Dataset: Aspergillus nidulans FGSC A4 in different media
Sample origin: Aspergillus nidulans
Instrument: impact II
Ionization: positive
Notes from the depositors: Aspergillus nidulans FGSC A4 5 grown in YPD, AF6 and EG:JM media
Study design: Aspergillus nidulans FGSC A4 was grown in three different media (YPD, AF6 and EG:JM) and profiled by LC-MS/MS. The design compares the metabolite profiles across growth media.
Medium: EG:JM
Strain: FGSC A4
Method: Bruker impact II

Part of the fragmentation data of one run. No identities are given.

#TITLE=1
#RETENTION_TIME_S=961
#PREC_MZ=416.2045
mass	Rel. Int. %
149.0193	79
159.9625	27
194.1088	26
270.1153	22
271.1522	100
288.8565	24
308.1585	23
310.1594	60
311.1628	39
312.1714	29
333.0923	30
336.1716	38
337.1801	27
339.1996	26
341.8691	28
355.1718	28
356.8147	23
357.2084	30
360.9211	25
364.1899	24
366.1970	23
374.1747	30
375.8906	24
377.0297	22
377.1421	25
391.2019	35
397.2915	32
413.2667	38
//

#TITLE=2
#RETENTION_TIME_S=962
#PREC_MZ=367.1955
mass	Rel. Int. %
129.0497	36
133.0803	19
184.0141	21
198.0293	63
199.0019	16
212.0454	51
215.9727	46
225.1089	16
226.0610	52
227.1250	100
228.1286	18
240.0774	71
241.0809	19
254.0930	76
268.1092	32
269.1102	20
281.8239	17
282.1247	37
283.1353	20
300.8754	25
310.1573	27
322.8103	17
327.2113	39
328.1710	17
329.3251	19
346.0817	18
346.8686	16
355.0665	19
//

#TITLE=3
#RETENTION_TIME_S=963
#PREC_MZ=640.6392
mass	Rel. Int. %
133.0457	2
149.0406	5
211.1411	1
239.2356	2
251.2752	1
310.1542	2
311.3103	14
312.3131	3
313.2886	2
329.3224	22
330.3250	6
331.3045	1
371.3135	2
387.3110	4
388.3100	1
389.3136	1
403.3413	2
405.3198	7
463.7772	1
507.3146	5
508.3177	2
510.1686	1
584.7592	1
605.4293	8
606.4296	2
620.3889	2
637.4648	2
640.6346	100
//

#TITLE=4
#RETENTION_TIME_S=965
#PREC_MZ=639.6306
mass	Rel. Int. %
133.0453	2
238.0231	1
310.1527	1
311.3105	6
312.3126	3
313.2894	1
313.3144	1
314.2928	1
329.3220	8
330.3249	1
331.3136	1
339.1935	1
371.3174	2
372.3174	1
385.3307	2
387.3153	2
388.3156	1
405.3222	2
406.3274	1
507.3164	4
508.3204	1
543.0651	1
600.1002	1
605.4282	4
606.4322	2
607.4357	1
619.4092	1
639.6313	100
//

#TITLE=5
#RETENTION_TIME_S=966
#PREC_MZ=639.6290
mass	Rel. Int. %
149.0414	1
309.2946	1
311.3114	12
313.2902	3
329.3227	9
330.3255	2
331.3065	1
338.1884	2
339.1915	1
371.3149	2
372.3200	1
385.3341	1
387.3103	6
403.3427	1
405.3220	3
406.3272	1
507.3171	4
508.3255	2
510.3181	1
568.0980	1
579.8672	1
588.7141	1
602.3863	1
605.4284	4
606.4327	2
607.4316	1
623.4353	1
639.6312	100
//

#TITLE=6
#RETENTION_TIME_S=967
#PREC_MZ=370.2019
mass	Rel. Int. %
129.0489	41
147.0605	33
165.0860	19
184.0135	22
195.9545	15
199.0339	23
202.0240	15
212.0446	67
215.9746	54
226.0617	74
227.1243	100
228.1267	18
240.0795	66
254.0949	46
267.1010	17
268.1084	31
282.1239	44
307.8301	15
310.1559	75
327.2093	29
328.1696	18
343.2028	14
355.0735	21
355.2347	18
356.0708	19
365.1938	16
368.2392	22
368.3879	16
//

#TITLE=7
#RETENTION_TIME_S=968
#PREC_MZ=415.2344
mass	Rel. Int. %
149.0184	23
227.0617	22
254.0935	27
269.1157	30
271.1505	89
291.2301	37
296.8856	22
310.1582	100
312.1714	41
313.2027	28
328.1697	41
329.1703	28
330.1723	23
331.2105	32
336.1707	23
337.8920	31
338.1861	32
370.1997	39
371.1986	26
371.2340	26
373.1871	36
375.8438	21
378.9320	21
388.2078	66
389.2018	22
395.2040	31
396.2217	32
413.2653	28
//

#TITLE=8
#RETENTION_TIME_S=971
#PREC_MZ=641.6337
mass	Rel. Int. %
311.3114	14
329.3228	10
330.3237	4
371.3178	3
387.3119	3
508.3213	2
606.4338	3
639.6318	100
641.6349	18
//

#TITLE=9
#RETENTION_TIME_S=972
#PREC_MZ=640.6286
mass	Rel. Int. %
135.0031	1
149.0403	3
211.1386	2
311.3112	19
312.3142	9
313.2982	1
329.3218	16
330.3219	5
331.3223	1
339.1945	1
371.3137	10
385.3281	1
387.3099	3
388.3222	2
403.2026	1
403.3438	2
405.3196	4
411.8631	1
507.3197	5
508.3177	3
509.3138	2
514.1166	1
579.0101	1
600.3742	1
605.4319	5
606.4266	3
607.4309	2
640.6347	100
//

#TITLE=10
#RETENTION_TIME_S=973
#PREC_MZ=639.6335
mass	Rel. Int. %
133.0459	1
149.0400	1
290.0951	1
309.2960	1
311.3110	7
312.3156	2
313.2906	2
329.3227	13
330.3254	3
331.3019	1
338.1891	1
371.3163	4
372.3176	1
387.3125	1
403.3405	1
405.3205	2
406.3237	1
507.3168	2
508.3138	1
509.3205	1
579.3077	1
585.1740	1
598.9641	1
599.1523	1
605.4244	6
606.4306	1
626.4270	1
639.6316	100
//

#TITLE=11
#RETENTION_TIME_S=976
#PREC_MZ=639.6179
mass	Rel. Int. %
133.0448	13
169.9987	7
310.1542	15
311.3106	77
312.3133	20
329.3225	100
330.3265	35
338.1904	14
347.1970	7
371.3133	19
385.3321	30
387.1578	7
387.3123	27
403.3428	11
405.3246	23
507.3189	37
508.3179	17
509.3134	8
522.6592	7
527.3337	11
553.1620	9
571.7354	7
578.7486	8
605.4313	46
606.4314	33
607.4320	7
623.4433	8
624.0298	7
//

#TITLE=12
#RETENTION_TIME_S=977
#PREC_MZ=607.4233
mass	Rel. Int. %
169.9980	11
198.0275	7
210.0661	5
211.1388	7
241.0758	5
281.0495	7
308.1443	6
308.1642	7
310.1570	100
311.1613	18
321.2090	5
328.1051	5
336.1784	5
338.1851	5
354.2195	6
411.2163	6
439.1768	5
461.0831	7
471.0670	7
509.0972	5
513.1695	5
518.0895	5
538.1075	5
551.1260	8
566.4749	5
567.4055	6
584.4115	6
602.4249	9
//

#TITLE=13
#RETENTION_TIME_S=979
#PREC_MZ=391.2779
mass	Rel. Int. %
129.0491	12
149.0186	100
150.0219	7
162.9669	5
169.9966	11
177.1586	5
179.0166	7
184.0101	5
190.9510	5
194.0324	5
208.0137	5
208.9506	6
210.0574	6
210.9948	5
212.0432	7
222.0584	9
226.0615	6
227.1988	5
235.8670	6
281.0516	6
307.1367	8
309.1494	18
311.1659	29
312.1726	6
327.1599	15
329.1780	13
337.1899	5
346.2036	6
//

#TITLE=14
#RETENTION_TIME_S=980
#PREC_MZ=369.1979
mass	Rel. Int. %
127.9853	48
128.9583	40
129.0495	37
140.0219	45
169.9982	100
172.0887	48
184.9780	38
186.9988	37
193.9568	48
195.0559	38
202.9532	48
217.0484	47
218.8605	49
220.0512	39
222.0307	56
226.0518	35
233.8242	50
244.0362	57
251.8556	58
256.8778	39
259.9606	38
268.9805	39
269.1779	41
271.8086	64
279.1058	47
279.1443	38
285.1133	40
335.2730	84
//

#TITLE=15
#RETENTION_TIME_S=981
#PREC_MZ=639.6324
mass	Rel. Int. %
149.0384	1
310.1581	1
311.3112	10
312.3136	2
329.3213	9
330.3224	2
331.3008	1
336.1809	1
338.1913	1
371.3170	1
372.3137	1
387.3099	3
388.3107	1
403.3413	2
405.3222	3
491.6535	1
507.3189	2
508.3180	1
510.3161	1
525.3287	1
594.4343	1
601.1732	1
602.1602	1
605.4283	4
606.4340	2
619.3996	1
624.4420	1
639.6304	100
//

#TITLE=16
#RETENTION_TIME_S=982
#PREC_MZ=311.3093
mass	Rel. Int. %
127.0889	15
131.9247	14
155.1018	17
164.9229	13
165.8687	13
168.9563	16
172.1281	15
177.9876	15
179.9214	18
193.9988	19
195.9540	26
209.9145	15
210.0282	13
219.2065	16
220.9108	13
221.1836	14
225.9074	13
228.9677	15
229.2026	21
229.8827	15
243.1385	14
254.8644	37
256.2619	100
272.8762	28
277.2127	21
279.1915	17
279.2315	64
289.8045	17
//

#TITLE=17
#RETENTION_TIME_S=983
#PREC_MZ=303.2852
mass	Rel. Int. %
112.9624	20
121.0088	40
127.1069	19
128.8651	54
135.9134	21
145.9862	25
147.9461	23
150.9445	22
151.0325	20
158.9382	24
161.1287	19
162.0974	20
164.9773	20
172.8555	100
172.8707	31
173.1277	21
175.9690	29
180.9200	23
190.8687	34
192.9482	21
195.8644	21
200.8607	24
204.9336	53
219.9770	20
221.9543	20
227.1990	67
229.0313	22
245.8338	24
//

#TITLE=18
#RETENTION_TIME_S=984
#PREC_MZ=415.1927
mass	Rel. Int. %
149.0179	35
172.1292	48
212.0463	31
213.0482	26
227.1977	29
239.2349	34
268.1078	55
271.1524	59
288.8571	23
308.1413	60
308.1623	27
310.1571	100
311.1600	51
312.1715	48
313.1660	27
340.8555	22
341.9513	23
356.1634	33
370.1981	48
371.9183	24
372.2050	38
374.1711	24
375.1890	22
387.2075	22
388.2084	50
388.8677	23
391.2010	24
397.2938	32
//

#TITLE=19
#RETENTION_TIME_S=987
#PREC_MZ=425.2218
mass	Rel. Int. %
115.9489	35
131.9232	61
133.0441	38
141.9659	38
150.9300	43
154.0376	29
155.9816	43
166.9390	27
167.9353	30
169.9982	100
182.0709	61
184.0133	68
185.9935	38
188.0104	32
197.0223	38
198.0298	49
204.9659	31
210.1024	35
224.1188	50
225.8619	30
226.0627	52
227.1970	28
238.0614	27
242.9801	26
254.0913	27
295.1926	62
310.1583	41
335.1631	28
//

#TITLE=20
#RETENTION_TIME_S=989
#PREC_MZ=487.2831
mass	Rel. Int. %
191.9740	51
205.9863	22
215.9719	42
226.0636	29
239.2333	48
250.9675	23
254.0942	28
310.1573	96
311.1618	49
338.1870	34
347.1860	22
360.8407	29
369.1937	52
372.0813	22
375.7897	22
387.1663	33
406.1473	100
415.1724	22
420.7443	24
427.9001	29
428.8100	26
442.1659	53
444.2578	23
446.1950	24
448.0999	26
455.2391	24
473.2101	26
473.9109	22
//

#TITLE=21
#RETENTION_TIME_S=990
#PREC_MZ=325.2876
mass	Rel. Int. %
130.9607	11
136.0577	14
143.9448	14
146.9690	9
154.9816	13
155.9566	9
162.0895	10
164.8249	13
180.8393	11
180.8625	16
184.8603	9
190.8673	29
197.0463	10
199.8497	10
200.8650	14
202.8665	15
209.9034	9
215.0379	9
220.0633	10
220.8920	10
224.9524	11
230.8047	9
233.1876	10
239.0286	9
242.7995	11
248.1728	12
270.2748	9
279.0914	100
//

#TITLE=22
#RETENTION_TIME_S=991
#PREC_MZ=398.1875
mass	Rel. Int. %
141.9529	33
165.0860	7
169.9981	34
182.0707	9
185.0144	9
198.0296	11
212.0448	12
219.9557	8
226.0611	12
227.1964	9
240.0781	8
256.2614	10
266.1659	24
267.1693	8
283.1241	8
287.8218	16
308.1415	7
308.1598	12
310.1572	100
311.1610	11
313.1651	33
315.1615	16
319.1701	15
331.1772	12
336.1740	26
356.0650	9
356.2224	8
374.1761	9
//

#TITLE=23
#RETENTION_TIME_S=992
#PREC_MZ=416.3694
mass	Rel. Int. %
149.0195	63
184.0135	35
209.1144	33
226.0609	44
228.2260	35
240.0790	77
255.0954	43
256.2609	27
259.1517	37
266.1685	32
271.1526	35
272.1567	32
286.8553	26
295.1929	53
298.9976	32
301.1389	27
310.1567	100
311.1565	47
317.8438	28
331.8303	30
338.1905	41
339.1904	33
346.1790	36
365.1924	28
373.1871	46
380.8297	35
401.2801	26
414.2712	32
//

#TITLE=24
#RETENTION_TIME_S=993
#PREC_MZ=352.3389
mass	Rel. Int. %
127.0894	38
133.9170	20
155.1186	27
157.0543	18
167.9114	17
172.8659	19
172.9769	19
173.9840	25
178.9966	22
179.9806	19
188.9182	19
189.9781	32
203.0472	20
203.8986	25
207.9231	18
209.8676	20
210.9405	19
215.0792	22
217.9567	31
219.9723	38
227.1965	100
238.0635	19
247.2034	25
252.2255	19
253.2326	23
265.8198	27
280.1298	52
295.1909	39
//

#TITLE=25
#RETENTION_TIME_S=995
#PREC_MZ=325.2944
mass	Rel. Int. %
121.0587	75
124.0012	46
137.0027	71
137.1275	42
139.9568	42
155.0807	47
170.9820	41
173.9955	45
183.9713	39
188.8812	42
195.8247	47
196.0531	41
201.0430	58
205.0858	38
208.8456	61
214.0214	42
217.8689	38
226.2125	50
226.8390	46
227.8011	45
234.8080	42
234.8557	45
243.8501	41
268.7930	38
270.2773	59
279.0922	100
283.8732	40
284.8759	38
//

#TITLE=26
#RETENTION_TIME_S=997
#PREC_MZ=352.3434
mass	Rel. Int. %
131.9690	34
133.9206	32
153.1060	32
155.9822	75
156.8723	33
156.9757	33
157.1333	32
168.8640	52
169.0973	40
174.9510	38
176.0077	33
176.9155	36
178.0220	34
178.9392	42
189.9776	60
190.0148	34
197.9562	37
201.8334	32
202.1161	100
204.9346	35
217.9603	36
226.0645	36
227.1974	98
234.8543	45
252.8394	32
262.8842	36
279.8916	41
280.1290	42
//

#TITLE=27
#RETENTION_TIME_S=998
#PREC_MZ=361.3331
mass	Rel. Int. %
107.0307	47
151.9854	100
163.0693	71
167.9221	44
168.0178	53
168.8737	53
169.8732	56
178.1302	44
181.9390	50
189.9599	55
194.8610	45
195.0920	45
204.9770	46
206.8375	50
208.0466	44
219.9521	44
225.0425	88
239.7629	55
239.9213	73
261.8120	45
261.8375	49
261.9330	51
279.2132	60
281.2033	50
283.2412	48
321.7786	44
323.2247	78
359.2398	52
//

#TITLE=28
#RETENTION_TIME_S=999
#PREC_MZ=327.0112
mass	Rel. Int. %
165.1222	10
174.9872	29
176.9836	9
183.0965	29
187.0027	9
239.8378	9
244.7937	9
248.8571	7
250.9975	30
254.0503	10
265.2519	12
267.2659	18
267.8816	9
270.2764	10
279.0915	44
280.0933	8
285.2765	100
285.8222	10
286.2807	8
289.2002	26
289.9774	8
295.8934	7
301.8362	9
307.2111	7
309.2113	7
311.3114	24
325.2369	8
325.2905	94
//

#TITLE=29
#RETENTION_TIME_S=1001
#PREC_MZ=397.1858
mass	Rel. Int. %
131.9238	35
141.9533	100
154.9989	39
155.9812	34
169.9985	72
179.0139	56
182.0509	27
182.0714	31
184.0146	35
191.8540	27
197.0238	69
207.1726	29
210.1008	39
227.0679	27
234.1019	31
239.0703	37
244.8359	28
251.0677	28
252.0794	70
254.0155	26
287.8336	26
307.1351	31
309.1494	68
310.1521	45
311.1664	28
312.1700	29
313.1651	27
323.8263	26
//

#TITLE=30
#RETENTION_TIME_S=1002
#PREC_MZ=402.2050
mass	Rel. Int. %
157.0082	36
162.9645	24
226.0606	28
259.1524	31
271.1501	26
279.2155	30
291.0468	46
310.1581	100
311.1577	55
312.1687	23
317.1788	41
318.1749	26
319.1740	45
320.1678	23
330.8506	24
332.7565	22
335.1870	32
337.1846	33
340.1770	27
341.8474	24
345.2102	33
356.9872	23
363.1614	28
364.1827	25
365.2114	26
381.1714	47
382.8788	22
387.9349	23
//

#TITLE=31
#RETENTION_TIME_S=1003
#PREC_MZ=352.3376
mass	Rel. Int. %
113.9704	34
127.0871	61
133.0782	35
143.1192	41
156.0035	36
157.1349	81
164.8466	36
167.9404	34
168.9937	34
181.0126	33
192.9986	37
193.1882	39
208.8308	51
210.9783	48
213.8613	33
217.9572	47
219.9245	34
219.9733	35
224.0704	49
225.0399	44
226.1497	36
226.8556	34
227.1961	100
232.7698	52
240.9588	44
279.0934	74
279.1960	37
310.3383	34
//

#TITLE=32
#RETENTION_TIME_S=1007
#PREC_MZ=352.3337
mass	Rel. Int. %
127.0876	53
128.0905	28
143.8531	21
145.9520	42
155.1196	33
163.9713	30
166.0039	27
169.1392	24
173.9813	21
185.1686	22
189.9799	25
197.0453	37
207.9682	23
210.0378	41
217.9566	35
218.8675	21
219.9727	51
224.8293	30
227.1982	100
230.0196	24
234.8549	24
234.9416	23
252.8688	25
254.0877	21
259.2485	32
301.8011	22
309.1517	26
337.1987	32
//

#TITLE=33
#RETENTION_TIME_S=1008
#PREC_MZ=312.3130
mass	Rel. Int. %
123.1114	15
133.9160	38
135.1124	15
136.9163	15
148.8603	15
159.1110	29
162.9784	15
163.9886	15
165.9426	26
167.9114	15
168.8636	15
173.9467	15
174.9197	16
179.9221	15
181.0803	16
182.0368	15
191.1008	29
200.8895	15
206.9188	16
211.0609	26
214.9371	20
236.8303	20
239.0694	16
256.2589	100
268.2957	15
270.2761	18
293.2264	15
295.1904	16
//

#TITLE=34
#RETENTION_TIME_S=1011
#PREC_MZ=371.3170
mass	Rel. Int. %
129.0489	100
155.9812	28
165.0861	36
166.0885	35
169.9966	51
177.1568	26
198.0255	28
199.9365	30
212.0447	87
212.9579	27
215.9736	69
216.0200	26
217.9701	26
226.0617	82
227.1248	90
240.0776	68
250.8466	29
250.9975	34
253.9958	54
254.0920	47
255.9410	26
282.1250	41
291.0324	31
291.8946	26
317.1794	29
327.2098	74
368.2375	27
368.3912	38
//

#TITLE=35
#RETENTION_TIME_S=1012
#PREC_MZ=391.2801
mass	Rel. Int. %
129.0486	18
130.0514	4
149.0186	100
150.0203	16
167.0284	13
221.0344	4
240.0769	4
241.8359	4
242.0558	6
258.8576	4
259.9477	5
275.0198	4
286.9757	4
295.9515	4
303.0383	4
309.1494	4
311.1642	33
312.1650	13
313.1655	16
314.1676	4
319.1703	6
329.1746	22
331.1751	8
336.1721	6
352.8396	5
355.2331	5
371.0611	4
377.3246	4
//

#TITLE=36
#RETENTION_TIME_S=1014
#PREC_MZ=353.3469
mass	Rel. Int. %
123.1115	25
127.0904	32
141.0115	23
144.1048	24
145.0976	28
151.9277	24
156.9072	28
162.9523	23
173.9835	27
206.9117	23
208.9706	27
215.0732	23
217.8438	23
217.9543	26
219.9547	23
219.9734	53
223.0091	29
227.0552	29
227.1959	100
227.9310	25
234.9228	23
235.9427	25
267.1183	26
277.2147	28
279.2123	23
280.1312	51
297.1987	26
336.1942	23
//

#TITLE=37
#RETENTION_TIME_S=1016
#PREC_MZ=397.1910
mass	Rel. Int. %
141.9536	45
151.0231	16
169.9985	21
184.0141	34
198.0292	27
212.0459	21
224.1189	17
226.0612	13
240.0793	18
254.0925	24
266.1683	36
268.1098	36
282.1230	15
291.0467	14
310.1583	100
311.1649	55
313.1657	36
315.1600	20
319.1747	15
329.1735	14
336.1765	13
337.1781	13
338.1846	14
355.1948	16
355.2229	14
377.3259	19
393.2971	21
394.3008	17
//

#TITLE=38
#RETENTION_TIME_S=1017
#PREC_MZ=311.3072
mass	Rel. Int. %
113.9656	44
125.0557	43
138.0868	49
149.1256	46
151.1051	45
156.8842	44
159.9175	43
164.8698	100
168.8596	49
179.9468	40
180.9931	40
184.0134	62
189.9463	41
190.9270	48
197.0046	42
212.9761	41
216.8475	46
217.1422	40
220.8756	43
224.0752	42
225.8625	44
226.8764	46
231.0929	40
237.8748	45
252.9588	71
256.2603	54
263.9046	41
286.9154	42
//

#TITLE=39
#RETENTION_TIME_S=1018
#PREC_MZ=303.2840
mass	Rel. Int. %
124.1133	35
132.9373	38
154.9162	58
154.9892	32
157.9356	32
170.8731	44
172.0844	34
176.9244	48
176.9718	35
177.1237	31
185.1140	34
194.9359	70
197.9965	38
200.8629	100
203.0802	37
204.9349	32
205.8782	32
208.8773	35
217.1657	38
219.9491	39
227.1965	84
227.9077	31
228.1998	36
237.8780	32
237.9867	33
243.8451	46
284.2937	36
303.2815	65
//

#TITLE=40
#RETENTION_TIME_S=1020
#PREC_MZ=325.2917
mass	Rel. Int. %
174.9878	38
175.1263	9
176.9841	8
183.0966	45
183.1708	14
217.1953	9
244.8806	9
250.9966	10
251.0468	10
252.9925	11
259.2414	10
260.8055	10
267.2645	14
267.8997	9
275.2019	10
279.0910	35
284.2917	11
285.0998	14
285.2759	100
286.2788	39
289.1990	26
291.1949	24
293.2087	16
301.8338	15
307.2100	9
309.2177	8
311.3127	10
325.2902	82
//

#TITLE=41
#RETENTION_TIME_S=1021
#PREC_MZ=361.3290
mass	Rel. Int. %
116.0493	22
125.0557	22
145.0437	32
163.0693	39
197.1140	20
204.8844	20
223.9615	22
231.9677	21
239.9648	48
241.9631	53
261.8831	22
262.8618	20
263.9980	22
275.9518	21
276.0812	24
279.0237	25
281.2054	30
283.2609	28
307.2830	19
323.7901	20
325.2912	100
333.2455	22
340.2395	27
341.2463	27
342.2873	26
357.9729	20
358.2535	23
358.9786	58
//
